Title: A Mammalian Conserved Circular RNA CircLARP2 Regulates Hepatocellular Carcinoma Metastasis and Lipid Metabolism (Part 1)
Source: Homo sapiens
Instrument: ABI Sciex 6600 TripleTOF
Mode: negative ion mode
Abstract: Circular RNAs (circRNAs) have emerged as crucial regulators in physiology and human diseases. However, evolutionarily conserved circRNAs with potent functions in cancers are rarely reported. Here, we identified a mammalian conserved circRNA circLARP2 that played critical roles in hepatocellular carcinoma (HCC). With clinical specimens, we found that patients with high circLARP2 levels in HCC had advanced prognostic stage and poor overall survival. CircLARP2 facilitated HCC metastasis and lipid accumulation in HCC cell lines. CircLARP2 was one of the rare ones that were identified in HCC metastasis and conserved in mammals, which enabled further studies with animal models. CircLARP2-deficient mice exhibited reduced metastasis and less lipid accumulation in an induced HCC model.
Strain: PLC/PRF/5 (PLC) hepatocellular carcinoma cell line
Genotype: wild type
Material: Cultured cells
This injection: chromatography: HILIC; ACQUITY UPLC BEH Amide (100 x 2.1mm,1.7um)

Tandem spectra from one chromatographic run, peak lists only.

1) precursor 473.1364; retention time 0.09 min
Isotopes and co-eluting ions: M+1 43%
[473.135, 100], [445.132, 56], [201.903, 22], [146.963, 17], [61.992, 11], [116.929, 11], [431.132, 11], [59.011, 6], [119.945, 6], [121.945, 6], [160.935, 6], [194.950, 6], [201.891, 6], [218.862, 6], [225.107, 6], [276.934, 6], [308.991, 6], [334.832, 6], [412.105, 6], [418.129, 6], [429.150, 6]

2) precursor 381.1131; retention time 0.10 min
[61.988, 100], [146.968, 91], [119.946, 78], [212.054, 62], [59.014, 47], [121.945, 47], [196.054, 47], [108.018, 31], [177.898, 31], [211.043, 31], [212.042, 31], [304.068, 31], [353.112, 31], [61.980, 16], [75.013, 16], [87.011, 16], [92.923, 16], [96.957, 16], [121.035, 16], [156.944, 16], [183.046, 16], [184.051, 16]

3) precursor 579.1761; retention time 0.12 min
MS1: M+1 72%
[579.183, 100], [146.970, 35], [119.948, 12], [393.842, 12], [61.985, 6], [92.928, 6], [121.945, 6], [194.037, 6], [197.057, 6], [204.921, 6], [308.850, 6], [418.850, 6], [418.873, 6]

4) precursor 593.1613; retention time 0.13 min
[593.161, 100], [146.967, 20], [61.991, 2], [231.932, 2], [264.872, 2], [293.819, 2], [322.844, 2], [374.861, 2], [487.122, 2], [591.297, 2], [591.325, 2]

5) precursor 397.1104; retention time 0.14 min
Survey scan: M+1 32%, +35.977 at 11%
[397.106, 100], [369.110, 58], [313.115, 14], [341.112, 14], [59.014, 9], [61.992, 9], [83.050, 9], [108.020, 9], [119.946, 9], [254.901, 9], [325.122, 9], [342.091, 9], [61.985, 5], [92.926, 5], [94.929, 5], [96.958, 5], [121.943, 5], [171.030, 5], [176.929, 5], [232.924, 5], [280.902, 5], [287.080, 5]

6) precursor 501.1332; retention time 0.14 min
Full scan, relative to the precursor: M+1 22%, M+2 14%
[501.137, 100], [397.109, 17], [146.965, 8], [369.099, 8], [61.982, 4], [119.946, 4], [121.945, 4], [176.923, 4], [253.138, 4], [336.853, 4], [397.120, 4], [473.141, 4]

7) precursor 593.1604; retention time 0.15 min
[146.967, 100], [61.986, 66], [231.947, 66], [322.844, 66], [501.112, 66], [501.131, 66], [591.291, 66], [61.992, 34], [204.913, 34], [289.892, 34], [322.816, 34], [349.850, 34]

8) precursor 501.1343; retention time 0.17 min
[501.131, 100], [119.943, 2], [61.988, 1], [141.012, 1], [146.960, 1], [160.935, 1], [194.934, 1], [276.936, 1], [304.953, 1], [337.240, 1], [358.883, 1], [483.176, 1], [499.550, 1], [59.014, 1], [92.923, 1], [96.958, 1], [119.951, 1], [121.940, 1], [157.011, 1], [179.898, 1], [211.041, 1], [238.882, 1]

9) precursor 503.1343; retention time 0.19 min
[146.968, 100], [485.137, 30], [503.137, 26], [61.988, 17], [231.938, 11], [231.951, 8], [409.101, 6], [116.926, 3], [141.013, 3], [163.893, 3], [201.893, 3], [201.909, 3], [338.961, 3], [486.130, 3], [486.161, 3]

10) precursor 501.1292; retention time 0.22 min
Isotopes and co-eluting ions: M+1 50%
[501.125, 100], [473.129, 5], [239.128, 4], [337.238, 4], [358.888, 4], [61.989, 2], [141.015, 2], [141.025, 2], [146.963, 2], [336.853, 2], [483.105, 2], [499.550, 2], [59.012, 1], [116.922, 1], [119.940, 1], [121.945, 1], [157.115, 1], [157.127, 1], [160.931, 1], [180.917, 1], [223.010, 1], [236.886, 1]

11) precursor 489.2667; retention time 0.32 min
[283.106, 100], [489.262, 56], [284.112, 3], [207.063, 2], [235.095, 2]

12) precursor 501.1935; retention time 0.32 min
[501.187, 100], [283.101, 14], [489.262, 12], [146.963, 6], [239.124, 2], [276.932, 2], [283.698, 2], [358.896, 2], [472.133, 2], [489.227, 2]

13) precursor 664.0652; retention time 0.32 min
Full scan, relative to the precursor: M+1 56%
[664.057, 100], [501.191, 17], [146.967, 2], [501.143, 2], [661.962, 2], [393.829, 1], [489.243, 1], [502.207, 1]

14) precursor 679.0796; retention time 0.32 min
[679.085, 100], [664.054, 31], [146.963, 11], [231.947, 7], [555.995, 7], [665.097, 7], [289.896, 4], [349.850, 4], [376.869, 4], [479.059, 4], [492.796, 4], [619.144, 4]

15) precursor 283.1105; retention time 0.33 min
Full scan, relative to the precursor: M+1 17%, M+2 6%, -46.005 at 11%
[283.113, 100], [267.076, 10], [268.085, 7], [59.012, 3], [148.004, 3]

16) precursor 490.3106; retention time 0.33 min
[283.108, 100], [284.112, 45], [235.097, 2], [282.230, 2], [285.115, 2], [146.963, 1]

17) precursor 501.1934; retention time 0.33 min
[501.191, 100], [283.108, 31], [284.107, 22], [490.260, 11], [489.243, 8], [490.272, 8], [489.271, 5], [167.064, 3], [285.103, 3], [471.142, 3]

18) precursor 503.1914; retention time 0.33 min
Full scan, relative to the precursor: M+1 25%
[501.181, 100], [146.968, 80], [284.112, 40], [61.985, 20], [221.078, 20], [231.930, 20], [283.099, 20], [471.148, 20], [473.132, 20], [489.249, 20], [490.244, 20], [490.266, 20], [501.134, 20], [501.338, 20]

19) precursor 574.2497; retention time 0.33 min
[283.113, 100], [503.193, 56], [368.082, 45], [489.249, 45], [489.268, 45], [368.104, 23], [490.278, 23], [503.177, 23], [369.091, 11], [489.293, 11], [501.162, 11], [501.209, 11], [504.180, 11]

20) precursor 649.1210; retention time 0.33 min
[489.274, 100], [354.026, 67], [146.960, 33], [283.108, 33], [347.853, 33], [354.012, 33], [368.066, 33], [503.177, 33], [503.196, 33]

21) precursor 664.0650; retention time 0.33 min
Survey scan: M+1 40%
[664.061, 100], [649.119, 8], [661.977, 5], [231.943, 3], [354.018, 3], [376.866, 3]

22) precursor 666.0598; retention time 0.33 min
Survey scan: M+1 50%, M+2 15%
[666.050, 100], [664.054, 1], [663.952, 1]

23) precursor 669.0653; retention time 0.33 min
[666.047, 100], [667.070, 9], [664.057, 3], [512.010, 1], [620.084, 1], [663.945, 1], [663.974, 1]

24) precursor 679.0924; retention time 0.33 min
[666.061, 100], [669.074, 30], [669.045, 18], [667.051, 12], [667.022, 6], [667.088, 6]

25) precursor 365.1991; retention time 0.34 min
[225.069, 100], [61.991, 75], [59.016, 50], [146.963, 50], [181.089, 50], [116.969, 25], [119.945, 25], [165.052, 25], [180.077, 25], [181.078, 25], [207.063, 25], [283.097, 25], [283.111, 25], [283.257, 25], [316.083, 25]

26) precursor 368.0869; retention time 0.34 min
[283.111, 100], [61.990, 6], [146.962, 6]

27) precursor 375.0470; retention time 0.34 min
[375.043, 100], [61.991, 77], [146.968, 62], [119.951, 46], [283.108, 46], [345.002, 46], [59.014, 31], [194.936, 31], [176.929, 15], [194.946, 15], [258.930, 15], [345.013, 15], [346.000, 15]

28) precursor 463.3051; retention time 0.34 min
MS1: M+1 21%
[235.099, 100], [61.990, 67], [207.069, 67], [221.084, 67], [375.043, 67], [61.995, 33], [146.967, 33], [179.030, 33], [280.919, 33]

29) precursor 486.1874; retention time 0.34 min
[146.967, 100], [61.990, 43], [406.245, 43], [406.219, 29], [221.069, 14], [221.086, 14], [235.093, 14], [477.273, 14]

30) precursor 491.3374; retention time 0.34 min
[283.111, 100], [284.114, 13], [285.122, 12], [489.252, 7], [235.097, 4], [221.088, 2], [146.963, 2], [207.065, 2], [282.220, 2]

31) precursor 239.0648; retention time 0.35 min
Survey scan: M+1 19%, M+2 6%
[207.042, 100], [223.029, 61], [179.074, 48], [91.022, 36], [151.076, 36], [59.015, 24], [74.990, 24], [116.929, 24], [149.013, 24], [157.124, 24], [74.997, 12], [107.084, 12], [123.035, 12], [142.919, 12], [151.031, 12], [155.143, 12], [176.893, 12], [177.036, 12], [178.062, 12], [193.069, 12], [194.905, 12], [206.992, 12]

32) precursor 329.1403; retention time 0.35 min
[249.183, 100], [79.957, 49], [234.161, 49], [329.135, 36], [61.992, 24], [180.085, 24], [141.022, 12], [180.073, 12]

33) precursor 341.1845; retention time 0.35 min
[283.104, 100], [59.015, 67], [76.969, 67], [94.983, 67], [141.017, 67], [176.981, 67], [234.165, 67], [249.185, 67], [79.959, 33], [116.932, 33], [329.054, 33]

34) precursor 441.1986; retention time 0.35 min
[441.203, 100], [180.000, 21], [61.989, 7], [119.951, 7], [143.903, 7], [146.956, 7], [176.925, 7], [187.006, 7]

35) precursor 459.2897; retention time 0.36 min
[146.965, 100], [441.198, 75], [61.989, 25], [79.954, 25], [231.943, 25], [442.196, 25]

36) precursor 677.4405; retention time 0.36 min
[459.286, 100], [146.960, 25]

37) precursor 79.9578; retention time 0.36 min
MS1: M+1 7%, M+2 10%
[79.966, 100], [79.951, 50]

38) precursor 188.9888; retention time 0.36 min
[107.052, 100], [109.030, 67], [81.954, 10], [79.957, 8], [108.020, 4], [109.050, 4], [59.013, 2], [105.032, 2], [115.018, 2], [187.006, 2]

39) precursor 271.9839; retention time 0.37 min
[187.004, 100], [107.049, 90], [79.957, 23], [181.998, 16], [61.989, 8], [179.992, 8], [80.956, 4], [145.895, 4], [181.983, 4]

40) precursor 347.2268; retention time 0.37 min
[347.224, 100], [265.146, 95], [96.964, 85], [61.990, 31], [145.899, 23], [179.996, 23], [79.956, 15], [143.896, 15], [146.968, 15], [181.996, 15], [345.201, 15], [63.947, 8], [119.940, 8]

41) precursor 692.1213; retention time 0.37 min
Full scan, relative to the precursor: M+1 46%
[692.128, 100], [80.963, 19], [421.223, 8], [421.206, 7], [337.199, 5], [421.258, 5], [337.222, 3], [183.141, 2], [347.209, 2], [421.272, 2], [421.304, 2], [689.930, 2]

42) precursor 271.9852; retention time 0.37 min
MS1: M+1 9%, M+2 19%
[107.052, 100], [187.004, 77], [79.957, 33], [80.968, 20], [177.097, 20], [121.035, 13], [187.039, 13], [72.973, 7], [108.965, 7], [177.082, 7], [187.058, 7], [257.047, 7]

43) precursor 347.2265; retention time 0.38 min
[265.144, 100], [96.961, 47], [347.224, 45], [59.014, 9], [321.202, 9], [335.223, 9], [79.957, 6], [146.965, 6], [256.084, 6], [61.986, 3], [145.900, 3], [181.992, 3], [321.220, 3]

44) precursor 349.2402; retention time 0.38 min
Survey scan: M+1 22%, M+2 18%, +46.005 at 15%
[265.144, 100], [349.241, 79], [96.964, 50], [347.219, 12], [61.990, 5], [79.956, 5], [267.161, 5], [335.223, 5], [59.011, 2], [61.982, 2], [98.952, 2], [264.316, 2]

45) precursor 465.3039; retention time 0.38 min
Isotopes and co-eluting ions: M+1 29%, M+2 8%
[465.301, 100], [96.959, 10]

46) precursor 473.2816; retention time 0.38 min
[465.295, 100], [466.302, 7], [96.957, 5]

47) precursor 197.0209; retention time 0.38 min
[109.039, 100], [122.027, 100], [79.957, 67], [123.038, 67], [150.023, 67], [180.023, 67], [45.995, 33], [59.011, 33], [76.970, 33], [109.018, 33], [121.032, 33], [137.024, 33], [167.024, 33], [180.011, 33]

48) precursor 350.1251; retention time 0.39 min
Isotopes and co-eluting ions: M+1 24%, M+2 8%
[265.146, 100], [337.199, 42], [96.961, 28], [337.049, 13], [61.991, 6], [266.142, 3], [266.156, 3], [293.174, 3], [79.960, 2], [293.159, 2]

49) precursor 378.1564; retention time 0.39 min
[293.176, 100], [79.956, 88], [96.961, 16], [93.035, 12], [265.141, 9], [61.989, 6], [277.025, 6], [294.182, 6], [353.048, 3], [371.040, 3], [371.216, 3]

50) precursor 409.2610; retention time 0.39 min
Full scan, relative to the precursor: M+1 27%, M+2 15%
[255.230, 100], [409.263, 92], [96.958, 58], [152.987, 30], [293.186, 28], [377.237, 28], [265.141, 23], [309.189, 17], [116.931, 11], [377.221, 11], [61.984, 6], [79.960, 6], [100.934, 6], [180.887, 6], [209.073, 6], [256.228, 6], [266.149, 6], [309.166, 6], [325.176, 6]

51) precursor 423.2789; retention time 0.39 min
[409.255, 100], [82.959, 47], [80.963, 38], [96.958, 38], [339.202, 38], [255.235, 28], [79.957, 19], [80.972, 19], [116.929, 19], [152.984, 19], [265.144, 19], [338.056, 19], [338.203, 19], [377.237, 19], [409.224, 19], [61.986, 9], [119.948, 9], [309.161, 9], [365.222, 9], [379.221, 9]

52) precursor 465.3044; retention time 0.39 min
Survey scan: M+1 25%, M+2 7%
[465.298, 100], [96.959, 9], [423.273, 1]

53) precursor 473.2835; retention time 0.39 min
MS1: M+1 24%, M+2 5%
[465.301, 100], [466.295, 16]

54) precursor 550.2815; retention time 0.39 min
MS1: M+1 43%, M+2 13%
[473.273, 100], [465.295, 8], [474.288, 7], [471.794, 1]

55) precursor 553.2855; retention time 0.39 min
[265.146, 100], [473.279, 77], [553.281, 13], [465.304, 13], [550.268, 12], [157.990, 5], [468.294, 5], [474.273, 5], [146.958, 2], [264.309, 2], [266.151, 2], [466.299, 2], [474.245, 2], [474.297, 2]

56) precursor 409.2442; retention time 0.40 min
[409.249, 100], [255.230, 88], [395.252, 84], [381.224, 52], [96.961, 35], [325.186, 35], [152.979, 28], [59.014, 21], [265.139, 14], [272.092, 14], [309.169, 14], [395.216, 14], [329.156, 7], [337.194, 7], [381.065, 7], [394.007, 7], [395.274, 7]

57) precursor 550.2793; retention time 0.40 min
[465.301, 100], [463.275, 27], [96.962, 16], [463.305, 16], [466.302, 11], [172.996, 5], [186.999, 5], [221.080, 5], [255.228, 5], [293.171, 5], [381.221, 5], [381.238, 5], [395.241, 5], [409.266, 5], [463.847, 5], [465.270, 5]

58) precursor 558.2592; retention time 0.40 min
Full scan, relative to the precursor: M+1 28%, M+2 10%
[473.273, 100], [550.281, 21], [474.279, 13], [465.304, 10], [474.297, 10], [550.261, 10], [550.301, 10], [463.284, 7], [196.007, 3], [339.199, 3], [350.103, 3], [550.396, 3]

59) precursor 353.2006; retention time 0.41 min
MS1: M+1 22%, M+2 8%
[353.204, 100], [96.962, 27], [79.956, 15], [80.968, 9], [273.089, 4], [122.975, 2], [156.992, 2], [93.032, 1], [183.010, 1], [172.016, 1], [197.031, 1], [279.073, 1], [279.120, 1]

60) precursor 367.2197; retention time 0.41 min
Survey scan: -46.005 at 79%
[353.196, 100], [367.215, 34], [96.961, 14], [353.040, 8], [79.956, 3], [156.999, 3], [183.016, 3], [266.156, 3], [273.087, 3], [309.164, 3], [309.194, 3], [354.203, 3], [59.016, 2], [61.986, 2], [98.952, 2], [126.910, 2], [154.947, 2], [199.169, 2], [260.009, 2], [271.073, 2], [273.101, 2], [283.113, 2]

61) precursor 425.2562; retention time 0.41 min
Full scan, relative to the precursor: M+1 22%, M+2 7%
[425.253, 100], [340.201, 11], [96.959, 8], [325.181, 6], [255.233, 4], [341.195, 3], [409.263, 3], [409.275, 3], [61.989, 1], [339.194, 1], [409.215, 1], [80.966, 1], [122.972, 1], [184.015, 1], [302.053, 1], [324.153, 1], [327.186, 1], [339.137, 1], [341.166, 1], [361.141, 1], [362.143, 1], [367.231, 1]

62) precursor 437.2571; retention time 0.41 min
[437.251, 100], [283.260, 74], [339.194, 57], [353.193, 53], [96.964, 38], [152.984, 38], [353.046, 38], [425.253, 38], [339.217, 29], [340.191, 29], [431.208, 29], [284.268, 19], [325.178, 19], [339.171, 19], [353.212, 19], [431.228, 19], [61.988, 10], [80.963, 10], [337.194, 10], [339.155, 10], [431.182, 10]

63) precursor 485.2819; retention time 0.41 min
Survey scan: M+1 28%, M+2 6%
[485.282, 100], [481.297, 3], [483.751, 1], [96.961, 1], [207.073, 1], [277.135, 1], [339.202, 1], [397.227, 1], [479.782, 1]
